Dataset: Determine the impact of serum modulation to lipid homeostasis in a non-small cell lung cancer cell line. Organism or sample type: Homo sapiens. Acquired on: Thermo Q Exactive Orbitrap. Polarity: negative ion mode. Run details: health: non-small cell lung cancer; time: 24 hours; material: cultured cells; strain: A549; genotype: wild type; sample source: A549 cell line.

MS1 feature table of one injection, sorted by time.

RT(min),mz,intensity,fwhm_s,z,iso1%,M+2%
17.92,757.123,1.1e5,6,-,-,-
17.92,1007.180,9.9e4,8,-,-,-
17.92,885.169,9.9e4,2,-,-,-
17.92,654.134,9.0e4,4,-,-,-
17.92,896.660,8.6e4,6,-,-,-
17.92,879.152,7.8e4,6,-,-,-
17.92,757.142,7.2e4,4,-,-,-
17.92,783.505,7.0e4,6,-,-,-
17.93,860.589,1.6e5,11,-,-,-
17.93,885.149,7.6e4,6,-,-,-
17.93,732.572,7.2e4,4,-,-,-
17.94,893.650,1.9e5,11,1,52,75
17.94,943.166,1.1e5,6,-,-,-
17.94,1135.207,1.0e5,9,-,-,-
17.94,1053.210,7.3e4,8,-,-,-
17.94,961.201,6.7e4,5,-,-,-
17.94,636.133,6.1e4,7,-,-,-
17.95,891.644,1.3e5,11,1,61,-
17.95,889.637,8.3e4,9,-,-,-
17.95,623.129,7.0e4,7,-,-,-
17.96,881.610,2.5e5,15,-,-,-
17.96,777.593,2.1e5,8,-,-,-
17.96,883.617,2.0e5,13,-,-,-
17.96,776.589,1.6e5,8,-,-,-
17.96,735.521,8.2e4,8,-,-,-
17.97,779.599,2.1e5,9,1,48,75
17.97,774.584,1.3e5,8,-,-,-
17.97,773.581,1.2e5,9,-,-,-
17.97,772.577,9.8e4,8,-,-,-
17.97,771.573,9.7e4,9,-,-,-
17.97,880.607,9.5e4,12,-,-,-
17.97,1199.219,7.7e4,5,-,-,-
17.98,775.587,1.7e5,9,-,-,-
17.98,897.664,1.2e5,11,-,-,-
17.98,670.485,8.2e4,5,-,-,-
17.98,467.447,7.2e4,6,-,-,-
17.98,770.570,7.1e4,6,-,-,-
17.99,810.536,2.3e5,9,1,51,-
17.99,745.576,7.5e4,6,-,-,-
17.99,890.641,6.8e4,3,-,-,-
